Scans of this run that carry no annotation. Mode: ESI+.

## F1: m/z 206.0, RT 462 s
206.1 1000

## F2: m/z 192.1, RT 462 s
55.9 270, 72.9 231, 92.9 174, 100.9 181, 132.9 624, 145.9 872, 161.9 344, 191.9 1000

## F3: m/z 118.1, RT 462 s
55.9 366, 56.9 52, 58.1 640, 59.1 139, 59.9 50, 71.9 318, 72.9 1000, 76.9 188, 89.9 282, 118.1 526

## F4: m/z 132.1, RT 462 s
55.9 181, 56.9 100, 59.9 32, 61.9 16, 62.9 153, 71.9 161, 72.9 422, 73.9 231, 89.9 106, 90.9 1000, 101.9 82, 104.0 16, 104.0 42, 114.0 155, 131.9 129

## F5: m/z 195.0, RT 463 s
77.0 471, 89.1 203, 135.0 250, 136.0 167, 177.1 95, 195.1 1000

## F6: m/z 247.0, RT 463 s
55.9 47, 71.0 9, 117.1 102, 128.9 72, 130.1 36, 159.0 53, 173.0 247, 175.0 42, 201.0 97, 202.9 67, 203.0 45, 205.0 15, 206.0 166, 224.0 31, 246.9 49, 247.0 1000, 247.1 223, 247.2 66

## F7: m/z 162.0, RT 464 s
70.1 92, 72.9 47, 73.0 1000, 85.0 17, 100.0 55, 116.1 318, 121.0 20, 134.1 137, 162.1 371

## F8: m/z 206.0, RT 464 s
159.9 1000

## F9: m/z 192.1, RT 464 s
55.9 821, 72.9 625, 105.1 1000, 130.9 558, 132.9 281, 150.9 599

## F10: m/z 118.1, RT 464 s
55.9 245, 56.9 30, 58.1 588, 58.8 15, 59.0 15, 59.1 201, 59.9 77, 61.9 47, 71.9 343, 72.9 1000, 76.9 126, 89.9 85, 100.9 30, 118.1 537

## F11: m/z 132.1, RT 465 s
55.9 155, 56.9 66, 62.9 154, 71.9 62, 72.9 513, 73.9 248, 89.9 131, 90.9 1000, 90.9 111, 103.1 15, 104.0 15, 104.0 30, 104.0 30, 130.1 66, 131.9 263

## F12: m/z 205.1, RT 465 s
115.1 999, 145.9 281, 205.1 1000

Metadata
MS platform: ABI Sciex 5600 TripleTOF
Run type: standard
This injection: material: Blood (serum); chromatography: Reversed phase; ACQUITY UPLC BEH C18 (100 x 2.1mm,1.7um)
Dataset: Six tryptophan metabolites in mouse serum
